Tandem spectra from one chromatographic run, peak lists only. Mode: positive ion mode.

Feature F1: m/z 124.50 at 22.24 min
(59.048,1000);(65.037,489);(118.086,449);(122.095,438);(77.038,355);(107.070,333);(73.063,303);(121.029,289);(106.063,279);(91.052,259);(93.057,248);(79.054,241);(78.033,230);(108.079,226)

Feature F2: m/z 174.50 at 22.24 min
(158.153,1000);(149.022,252);(135.112,222);(93.068,197);(102.090,194);(163.149,186);(55.054,174);(67.054,165);(107.083,161);(133.098,150);(79.054,148);(131.086,147);(81.069,138);(159.156,133)

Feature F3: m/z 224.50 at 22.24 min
(205.158,1000);(163.147,901);(93.070,831);(107.085,487);(91.054,415);(121.100,402);(79.055,401);(149.096,375);(67.055,365);(135.080,364);(81.070,356);(95.086,341);(187.146,312);(149.024,308)

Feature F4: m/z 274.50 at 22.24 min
(149.022,1000);(270.278,397);(150.025,140);(95.084,140);(81.069,136);(67.053,102);(271.281,83);(251.199,83);(263.237,83);(121.099,80);(135.116,77);(109.100,77);(158.152,75);(123.114,73)

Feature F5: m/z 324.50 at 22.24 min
(312.361,1000);(185.117,571);(313.274,490);(315.250,384);(241.181,378);(319.292,375);(95.085,313);(81.070,307);(307.257,294);(279.232,291);(297.283,271);(281.249,268);(139.111,265);(309.258,254)

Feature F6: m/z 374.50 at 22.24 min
(369.349,1000);(149.023,867);(372.343,769);(357.287,697);(363.312,540);(343.260,525);(354.337,446);(339.286,436);(265.250,420);(319.292,404);(336.321,388);(367.266,369);(337.310,352);(370.345,332)

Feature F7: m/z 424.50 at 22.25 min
(411.324,1000);(405.351,881);(171.136,863);(387.325,844);(403.354,764);(413.338,669);(419.324,637);(417.335,477);(389.340,461);(401.335,406);(421.348,403);(406.346,341);(385.310,335);(415.348,327)

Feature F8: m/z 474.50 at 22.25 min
(223.168,1000);(447.347,962);(465.367,676);(403.353,666);(431.350,626);(421.365,588);(433.364,524);(457.365,458);(449.361,431);(467.374,422);(429.337,421);(415.353,404);(205.156,345);(459.380,344)

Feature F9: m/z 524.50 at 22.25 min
(501.391,1000);(503.405,710);(521.416,686);(502.396,487);(522.421,437);(465.371,389);(504.410,367);(519.402,355);(485.396,318);(467.386,286);(517.386,253);(391.355,251);(483.382,243);(520.405,162)

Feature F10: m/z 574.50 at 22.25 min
(561.409,1000);(553.384,522);(557.359,509);(521.418,450);(562.414,412);(559.378,401);(558.362,247);(555.362,237);(554.389,224);(522.421,213);(563.419,207);(503.407,204);(560.382,193);(279.231,176)

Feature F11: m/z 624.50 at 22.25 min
(605.422,1000);(575.468,922);(615.454,915);(603.412,818);(609.460,783);(607.450,651);(619.483,640);(621.420,638);(617.457,593);(279.233,592);(613.446,547);(591.463,514);(610.184,483);(611.475,478)

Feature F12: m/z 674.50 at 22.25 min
(651.460,1000);(663.446,629);(650.449,515);(665.448,489);(184.074,476);(664.450,417);(652.455,408);(661.420,407);(659.427,351);(669.381,288);(653.449,267);(660.425,264);(666.442,256);(667.446,253)

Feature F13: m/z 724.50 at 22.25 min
(184.072,1000);(701.556,795);(702.558,453);(716.544,172);(703.557,142);(709.504,125);(706.505,124);(701.426,120);(718.506,115);(717.543,109);(704.494,100);(707.484,97);(717.470,92);(185.075,84)

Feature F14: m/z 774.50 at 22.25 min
(758.566,1000);(759.571,668);(760.579,436);(184.071,360);(761.585,191);(737.449,84);(185.075,81);(766.568,76);(770.509,72);(762.587,69);(771.522,55);(768.581,48);(772.541,45);(767.571,45)

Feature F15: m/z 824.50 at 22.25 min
(822.539,1000);(820.524,878);(810.601,820);(808.583,666);(821.530,540);(811.606,539);(184.072,487);(804.544,434);(806.565,430);(809.589,415);(807.567,317);(805.551,271);(817.571,246);(801.549,209)

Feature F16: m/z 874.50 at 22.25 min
(856.568,1000);(853.551,813);(857.554,755);(855.561,643);(859.554,582);(850.574,502);(854.561,489);(871.560,465);(858.577,456);(872.563,451);(851.534,400);(863.582,333);(869.541,331);(860.564,328)

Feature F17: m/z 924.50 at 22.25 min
(901.514,1000);(903.548,694);(912.648,670);(909.565,654);(905.599,588);(922.028,472);(924.491,458);(913.443,456);(900.520,452);(918.533,444);(911.444,443);(917.488,429);(919.481,417);(914.637,403)

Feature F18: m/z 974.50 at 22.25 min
(523.256,1000);(972.625,818);(969.588,817);(505.320,810);(507.283,734);(954.611,728);(955.632,728);(958.604,642);(971.623,601);(963.658,597);(959.659,554);(967.625,538);(957.689,535);(951.640,511)

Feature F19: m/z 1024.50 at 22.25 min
(577.380,1000);(561.408,851);(539.425,476);(521.420,425);(578.393,379);(553.380,379);(537.426,363);(541.381,341);(1006.610,335);(1007.594,303);(1020.596,291);(599.362,287);(505.323,279);(562.419,276)

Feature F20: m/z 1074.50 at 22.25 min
(561.411,1000);(577.388,823);(599.374,536);(579.375,492);(615.351,479);(541.389,432);(557.362,420);(1061.678,410);(1053.748,407);(1066.733,399);(521.424,381);(1071.699,352);(1065.736,338);(578.387,330)

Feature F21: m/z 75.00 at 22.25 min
(59.048,1000);(60.043,204);(53.001,147);(69.042,124);(70.062,108);(61.028,97);(65.037,72);(53.038,69);(51.023,45);(73.060,39);(58.868,38);(58.028,33);(50.013,31);(56.047,29)

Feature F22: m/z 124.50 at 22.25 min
(59.049,1000);(65.039,617);(122.096,481);(107.070,441);(77.039,384);(118.088,375);(73.065,348);(72.082,273);(109.011,254);(106.066,243);(121.029,243);(55.054,217);(91.054,215);(114.093,215)

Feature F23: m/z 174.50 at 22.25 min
(158.156,1000);(149.025,316);(55.055,214);(79.055,194);(57.070,173);(93.068,173);(102.091,170);(135.116,158);(67.055,157);(163.148,157);(159.158,140);(81.070,136);(107.087,130);(91.054,128)

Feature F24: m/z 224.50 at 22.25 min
(163.149,1000);(205.160,948);(93.068,827);(149.097,499);(135.081,468);(107.084,451);(187.148,439);(149.023,433);(121.102,412);(67.053,400);(79.053,395);(95.085,387);(91.053,356);(81.069,351)

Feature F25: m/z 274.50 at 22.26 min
(149.023,1000);(270.280,446);(95.086,162);(81.070,156);(67.055,138);(263.236,108);(251.200,92);(57.070,92);(271.283,90);(150.026,84);(121.101,74);(158.153,73);(256.299,73);(245.226,72)

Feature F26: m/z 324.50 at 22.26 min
(312.359,1000);(315.248,560);(185.116,542);(281.243,496);(307.251,389);(313.268,348);(319.288,345);(241.180,322);(304.298,299);(139.111,260);(81.069,245);(279.227,201);(313.363,195);(69.069,190)

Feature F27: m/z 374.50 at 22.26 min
(149.023,1000);(369.350,952);(357.286,848);(372.345,650);(354.334,613);(363.316,606);(339.287,604);(343.261,577);(361.274,522);(319.279,463);(265.251,418);(370.351,415);(367.272,378);(95.084,354)

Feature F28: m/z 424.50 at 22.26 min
(411.326,1000);(403.358,957);(405.361,912);(387.328,744);(171.139,710);(413.343,710);(419.324,628);(417.334,497);(401.343,463);(421.356,428);(389.343,380);(412.329,371);(415.356,349);(385.313,339)

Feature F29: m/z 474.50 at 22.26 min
(223.172,1000);(447.352,893);(403.359,751);(431.357,641);(421.372,609);(465.374,559);(433.371,484);(449.366,431);(415.361,431);(467.380,411);(457.370,394);(429.343,394);(205.161,365);(279.235,349)

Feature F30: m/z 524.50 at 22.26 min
(501.396,1000);(503.410,727);(521.421,694);(502.401,537);(522.425,489);(504.416,416);(465.376,377);(519.407,346);(485.402,311);(391.358,295);(467.391,287);(517.390,246);(483.388,231);(505.332,188)

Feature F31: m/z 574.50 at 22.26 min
(561.412,1000);(521.423,517);(557.362,499);(553.388,493);(562.417,426);(559.379,407);(554.393,285);(558.367,242);(555.383,241);(503.414,239);(522.427,227);(563.427,195);(279.234,192);(560.387,177)

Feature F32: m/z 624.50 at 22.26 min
(575.471,1000);(279.235,557);(605.425,512);(615.456,441);(576.476,439);(591.465,432);(607.455,430);(609.470,430);(603.407,423);(593.482,367);(573.456,362);(619.485,358);(613.443,356);(617.463,356)

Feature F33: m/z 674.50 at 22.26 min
(651.454,1000);(663.446,652);(184.072,574);(650.446,499);(665.439,426);(661.419,422);(652.452,396);(664.446,355);(653.453,339);(671.429,331);(659.420,281);(669.386,254);(655.451,252);(672.501,210)

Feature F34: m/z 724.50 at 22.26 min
(184.074,1000);(701.561,788);(702.559,421);(716.538,234);(703.549,214);(707.476,172);(720.534,150);(717.538,127);(701.436,122);(722.507,106);(185.075,103);(717.463,97);(721.506,95);(704.550,93)

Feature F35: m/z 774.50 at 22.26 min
(758.569,1000);(759.575,628);(760.583,427);(184.073,350);(761.589,186);(185.076,84);(737.452,83);(766.576,78);(770.525,76);(767.566,59);(762.593,55);(768.585,53);(771.513,51);(772.552,51)

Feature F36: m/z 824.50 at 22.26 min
(822.545,1000);(810.606,987);(820.529,978);(808.586,921);(184.075,661);(811.614,626);(809.588,582);(821.532,581);(806.570,548);(804.561,455);(807.575,323);(805.552,302);(812.627,267);(818.590,260)

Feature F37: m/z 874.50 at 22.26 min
(854.553,1000);(855.567,947);(857.531,804);(575.506,771);(599.504,759);(856.576,757);(859.570,727);(874.500,711);(853.525,684);(871.568,679);(869.570,665);(860.577,661);(861.549,654);(858.596,566)

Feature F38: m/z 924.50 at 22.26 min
(902.529,1000);(901.530,955);(911.438,679);(915.467,679);(903.570,630);(922.629,608);(921.513,594);(914.654,545);(917.653,503);(906.590,441);(904.544,440);(905.674,438);(919.499,430);(913.604,428)

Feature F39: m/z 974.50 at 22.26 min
(523.255,1000);(955.614,872);(507.284,825);(951.483,695);(954.609,651);(529.327,635);(953.638,607);(955.708,606);(959.472,564);(505.326,555);(964.619,502);(958.547,500);(967.553,482);(957.633,478)

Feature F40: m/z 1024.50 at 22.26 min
(577.384,1000);(561.414,775);(1013.624,546);(541.386,494);(539.435,430);(1021.663,421);(558.367,416);(521.419,384);(1019.732,367);(501.389,327);(600.372,313);(557.362,313);(579.338,308);(578.391,308)

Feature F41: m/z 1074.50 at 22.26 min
(561.421,1000);(577.391,622);(557.365,529);(1065.680,448);(1067.762,422);(521.422,365);(1058.780,362);(1054.316,361);(1067.680,351);(543.274,351);(533.374,337);(559.387,327);(1072.752,325);(556.454,325)

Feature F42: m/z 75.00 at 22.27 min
(59.050,1000);(60.046,242);(53.004,158);(69.046,156);(61.030,140);(53.038,124);(65.039,110);(73.066,83);(70.064,62);(51.023,53);(55.055,42);(58.065,30);(63.022,28);(60.081,25)

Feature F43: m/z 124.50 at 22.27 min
(59.050,1000);(65.039,472);(77.038,433);(118.085,364);(122.097,300);(73.066,295);(91.053,259);(106.065,256);(121.087,247);(93.059,242);(109.010,236);(58.065,225);(121.028,213);(108.081,212)

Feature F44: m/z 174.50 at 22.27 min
(158.153,1000);(149.023,303);(163.146,164);(135.114,148);(93.069,132);(79.054,119);(67.053,113);(102.092,112);(57.069,108);(152.144,105);(159.155,103);(158.098,100);(91.053,99);(69.069,99)

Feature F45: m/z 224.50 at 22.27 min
(205.159,1000);(93.068,971);(163.148,932);(107.084,542);(149.096,462);(135.080,458);(79.053,435);(121.100,423);(67.053,411);(81.069,410);(149.023,401);(91.053,368);(95.084,363);(187.148,332)

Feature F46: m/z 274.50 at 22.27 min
(149.024,1000);(270.281,344);(81.070,115);(95.086,107);(150.028,102);(251.201,86);(67.055,84);(271.283,79);(263.239,73);(57.070,68);(205.087,67);(135.117,65);(158.154,58);(256.300,57)

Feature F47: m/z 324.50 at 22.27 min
(312.364,1000);(185.114,604);(281.248,556);(313.273,522);(319.279,451);(315.250,426);(241.177,418);(304.299,311);(81.069,286);(95.085,282);(307.254,262);(121.101,257);(263.236,250);(109.100,244)

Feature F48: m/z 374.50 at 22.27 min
(369.348,1000);(357.286,970);(339.288,819);(149.023,706);(363.310,684);(343.261,563);(370.345,552);(372.344,495);(361.275,466);(265.255,460);(340.357,367);(359.280,367);(354.337,354);(247.243,353)

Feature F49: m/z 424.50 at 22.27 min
(405.356,1000);(403.356,968);(411.326,917);(387.325,873);(171.138,733);(419.330,658);(413.341,651);(421.342,559);(406.343,509);(417.334,500);(389.341,460);(401.335,357);(385.309,355);(407.337,332)

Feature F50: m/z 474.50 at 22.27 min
(223.171,1000);(447.351,848);(403.358,653);(431.354,581);(421.370,541);(465.372,528);(415.359,489);(433.370,482);(449.364,429);(469.389,417);(429.342,381);(467.379,380);(457.368,358);(448.354,343)

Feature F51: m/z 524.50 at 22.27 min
(501.396,1000);(503.410,797);(521.421,726);(522.425,521);(502.399,507);(504.413,464);(485.400,425);(519.405,387);(465.376,381);(467.390,328);(391.358,318);(517.389,271);(483.387,236);(505.331,192)

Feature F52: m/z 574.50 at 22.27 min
(561.412,1000);(521.422,557);(557.364,452);(553.390,433);(562.415,381);(559.381,376);(503.413,288);(522.427,277);(555.382,228);(558.366,215);(279.234,198);(554.393,195);(563.424,180);(560.385,178)

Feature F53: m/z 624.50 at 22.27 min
(605.425,1000);(615.458,958);(609.462,882);(575.468,819);(607.452,802);(619.483,717);(621.418,711);(603.410,708);(613.446,693);(617.464,666);(591.461,589);(279.234,573);(604.413,555);(611.464,548)

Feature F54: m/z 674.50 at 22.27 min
(651.454,1000);(663.440,682);(661.432,542);(650.443,531);(652.458,502);(665.438,497);(184.072,485);(659.422,458);(664.444,439);(653.438,391);(657.425,345);(669.392,326);(667.431,308);(671.427,249)

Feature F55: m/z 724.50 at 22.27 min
(184.073,1000);(701.555,837);(702.563,451);(716.547,171);(719.501,148);(703.553,145);(717.549,137);(704.503,134);(705.469,129);(706.498,126);(185.076,121);(711.482,110);(715.457,109);(708.471,100)

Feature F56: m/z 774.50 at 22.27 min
(758.570,1000);(759.574,635);(760.583,417);(184.074,354);(761.591,181);(737.454,91);(185.077,81);(770.518,76);(766.578,75);(762.594,67);(772.531,57);(767.575,48);(768.581,45);(771.517,44)

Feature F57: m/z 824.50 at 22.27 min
(810.601,1000);(820.531,995);(822.543,983);(808.582,943);(184.073,684);(806.565,556);(811.617,553);(821.532,535);(809.589,529);(804.557,504);(817.558,333);(805.565,331);(807.566,327);(815.567,317)

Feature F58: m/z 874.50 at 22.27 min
(856.550,1000);(853.550,980);(857.551,817);(855.587,797);(859.558,767);(874.512,749);(869.551,521);(858.584,502);(872.560,495);(854.544,490);(599.506,479);(868.546,420);(851.575,411);(850.555,408)

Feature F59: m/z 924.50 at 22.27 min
(901.515,1000);(902.530,423);(921.502,402);(920.620,399);(907.559,398);(905.546,303);(915.636,296);(910.540,296);(904.600,271);(914.592,264);(912.462,256);(909.461,248);(913.629,240);(916.636,240)

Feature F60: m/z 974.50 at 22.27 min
(523.258,1000);(507.287,567);(521.404,448);(964.610,414);(525.275,406);(519.398,395);(543.276,395);(505.328,381);(489.349,375);(953.626,364);(965.606,330);(961.446,329);(955.619,328);(493.380,323)

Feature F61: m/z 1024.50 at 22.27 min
(577.386,1000);(561.415,910);(557.355,695);(521.413,684);(539.420,598);(579.373,585);(537.419,434);(536.423,433);(562.408,432);(1018.688,415);(569.294,402);(503.305,397);(1017.677,388);(599.368,366)

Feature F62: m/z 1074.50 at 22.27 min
(561.414,1000);(577.388,779);(521.424,521);(615.347,476);(559.385,466);(1057.729,376);(1067.682,368);(539.441,357);(562.412,351);(599.365,334);(557.364,302);(1068.695,275);(556.458,267);(578.394,259)

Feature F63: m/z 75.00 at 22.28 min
(59.050,1000);(60.046,299);(69.045,243);(53.002,212);(53.039,143);(65.039,91);(61.030,73);(72.043,51);(55.056,48);(70.067,44);(58.994,43);(61.040,37);(50.015,33);(58.028,32)

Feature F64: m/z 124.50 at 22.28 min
(59.050,1000);(65.038,625);(118.087,493);(77.038,468);(107.071,396);(93.057,384);(79.054,366);(122.097,340);(91.054,335);(106.064,315);(73.066,295);(121.029,285);(109.008,279);(58.065,252)

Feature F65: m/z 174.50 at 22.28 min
(158.153,1000);(149.022,283);(102.090,149);(163.140,135);(159.155,129);(55.054,128);(158.096,127);(93.065,124);(170.095,116);(121.098,115);(107.082,113);(91.053,110);(57.069,108);(152.142,106)

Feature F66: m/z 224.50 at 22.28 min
(205.158,1000);(93.069,823);(163.147,708);(149.022,390);(107.084,386);(121.099,362);(67.053,353);(149.094,349);(81.069,341);(95.084,333);(79.053,308);(135.080,307);(91.053,297);(187.147,260)

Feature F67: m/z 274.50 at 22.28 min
(149.024,1000);(270.281,344);(81.070,132);(95.086,125);(67.055,118);(150.028,89);(271.283,86);(251.202,82);(158.155,81);(205.085,69);(57.070,68);(121.102,66);(135.116,63);(245.226,62)

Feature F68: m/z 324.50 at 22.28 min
(312.361,1000);(281.247,628);(313.272,505);(185.118,469);(241.182,383);(315.252,365);(279.231,316);(307.259,311);(81.070,283);(123.117,259);(304.301,242);(95.085,239);(263.233,226);(121.101,222)

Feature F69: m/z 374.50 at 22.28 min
(369.350,1000);(357.290,811);(265.252,752);(343.265,637);(149.023,635);(339.288,626);(363.317,604);(361.273,552);(372.347,466);(135.115,330);(247.243,324);(370.339,323);(121.101,310);(354.335,305)

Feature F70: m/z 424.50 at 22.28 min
(405.355,1000);(411.327,958);(403.355,861);(387.327,812);(413.343,612);(419.328,604);(171.138,578);(389.341,453);(421.348,432);(404.361,403);(401.341,379);(406.353,368);(417.337,355);(412.328,341)

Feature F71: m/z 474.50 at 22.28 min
(223.170,1000);(447.350,938);(403.358,666);(433.371,648);(431.357,618);(415.358,573);(421.370,552);(465.371,552);(469.387,498);(449.366,462);(457.370,458);(467.378,416);(413.344,398);(411.327,365)

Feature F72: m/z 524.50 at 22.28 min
(501.395,1000);(503.409,811);(521.421,806);(522.425,549);(502.400,479);(504.414,467);(519.405,389);(485.402,375);(391.358,366);(465.376,362);(467.390,324);(517.390,279);(483.388,218);(505.332,186)

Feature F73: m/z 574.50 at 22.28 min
(561.413,1000);(521.421,620);(557.364,495);(553.389,431);(559.382,424);(562.416,423);(522.425,352);(503.412,324);(555.365,241);(279.234,227);(563.425,224);(554.392,216);(558.371,210);(539.435,196)

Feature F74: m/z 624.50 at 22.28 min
(603.410,1000);(605.423,959);(607.452,863);(615.454,839);(575.470,837);(621.427,784);(609.459,775);(613.448,721);(617.464,703);(279.234,683);(619.488,585);(591.464,560);(610.186,544);(618.449,489)

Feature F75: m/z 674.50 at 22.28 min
(651.455,1000);(663.451,629);(661.421,506);(650.446,505);(652.452,496);(665.437,490);(184.073,440);(659.423,374);(664.449,370);(669.396,359);(653.443,310);(667.442,278);(666.436,256);(657.431,220)

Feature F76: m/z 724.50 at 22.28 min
(184.074,1000);(701.562,828);(702.563,460);(717.512,230);(703.546,207);(716.549,206);(707.476,179);(715.489,170);(705.478,161);(720.514,152);(719.493,138);(721.506,134);(713.471,128);(706.471,120)

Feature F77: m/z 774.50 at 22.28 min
(758.569,1000);(759.574,614);(760.582,435);(184.073,347);(761.588,179);(737.455,94);(185.077,87);(766.570,77);(770.518,70);(771.519,59);(772.539,58);(762.586,54);(738.454,53);(768.583,48)

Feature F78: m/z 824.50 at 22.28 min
(822.545,1000);(820.530,854);(810.606,794);(808.587,744);(811.608,600);(184.075,504);(821.533,453);(804.550,427);(806.561,421);(809.590,413);(807.566,326);(805.549,304);(812.638,285);(817.564,250)

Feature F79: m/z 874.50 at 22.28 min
(855.554,1000);(856.567,639);(853.544,479);(599.498,381);(871.559,327);(854.560,313);(575.496,310);(872.544,302);(859.558,300);(858.544,293);(852.542,292);(857.552,286);(860.548,286);(850.564,281)

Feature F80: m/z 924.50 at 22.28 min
(901.528,1000);(912.462,765);(911.449,690);(902.527,670);(903.556,656);(913.602,646);(909.522,539);(921.527,514);(911.596,510);(907.552,462);(904.558,448);(489.342,437);(469.336,409);(921.586,392)

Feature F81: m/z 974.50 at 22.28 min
(957.653,1000);(953.651,971);(963.474,920);(531.344,891);(969.573,807);(970.720,807);(971.653,801);(972.695,779);(523.250,741);(951.551,713);(507.293,708);(967.627,688);(489.355,676);(515.373,670)

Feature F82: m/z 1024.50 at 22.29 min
(521.422,1000);(577.391,996);(561.417,839);(557.367,703);(559.371,639);(539.438,520);(562.422,520);(556.457,516);(531.346,472);(578.389,448);(547.320,446);(1009.527,441);(558.362,419);(1021.607,414)

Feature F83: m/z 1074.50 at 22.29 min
(521.419,1000);(561.412,770);(577.382,705);(539.431,576);(557.357,487);(522.425,445);(559.378,339);(540.434,323);(519.407,319);(556.458,303);(578.389,279);(503.402,235);(515.434,234);(501.392,230)

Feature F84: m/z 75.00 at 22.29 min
(59.050,1000);(60.046,258);(53.002,134);(65.038,96);(61.029,88);(53.039,71);(69.044,63);(70.066,58);(73.066,57);(55.054,54);(72.047,40);(60.079,40);(51.023,35);(72.079,24)

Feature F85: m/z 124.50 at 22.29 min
(59.049,1000);(122.096,445);(118.086,386);(65.038,357);(109.009,351);(77.038,348);(73.064,284);(58.065,278);(106.063,257);(121.028,250);(108.079,244);(93.058,240);(91.053,216);(120.079,184)

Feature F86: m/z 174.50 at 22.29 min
(158.153,1000);(149.021,286);(135.105,177);(102.089,146);(81.069,124);(159.157,123);(158.096,123);(57.069,120);(152.142,117);(133.097,114);(170.093,111);(119.086,109);(157.083,100);(161.130,94)

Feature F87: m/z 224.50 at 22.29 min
(205.159,1000);(93.069,849);(163.147,806);(107.085,506);(81.070,417);(149.096,410);(79.054,386);(91.054,362);(67.053,337);(121.101,335);(95.084,304);(187.147,273);(131.083,271);(149.026,270)

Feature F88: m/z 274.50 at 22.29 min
(149.024,1000);(270.280,345);(81.070,227);(95.086,203);(67.054,184);(150.026,106);(263.236,104);(57.070,96);(121.102,95);(109.102,93);(271.285,89);(69.070,88);(135.117,77);(245.228,75)

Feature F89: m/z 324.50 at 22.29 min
(312.360,1000);(281.248,846);(185.118,536);(241.179,423);(315.257,418);(313.278,400);(307.254,334);(121.100,300);(139.113,295);(279.229,275);(270.283,255);(304.300,255);(297.278,252);(314.267,237)

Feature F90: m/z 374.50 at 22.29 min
(369.351,1000);(149.025,923);(363.318,851);(357.293,754);(343.267,695);(339.289,612);(265.256,611);(372.350,516);(370.348,450);(361.279,440);(354.337,355);(95.086,350);(247.242,295);(336.329,295)

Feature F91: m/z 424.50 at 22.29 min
(405.358,1000);(403.354,900);(411.325,890);(387.326,714);(413.340,671);(419.323,599);(171.138,572);(389.341,457);(415.352,451);(401.341,451);(406.354,437);(421.350,432);(417.337,412);(404.356,343)

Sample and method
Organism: Homo sapiens
Mass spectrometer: TripleTOF 5600+
Sample: material: serum; method: SWATH positive mode; clinical group: NASH without carcinoma
Project: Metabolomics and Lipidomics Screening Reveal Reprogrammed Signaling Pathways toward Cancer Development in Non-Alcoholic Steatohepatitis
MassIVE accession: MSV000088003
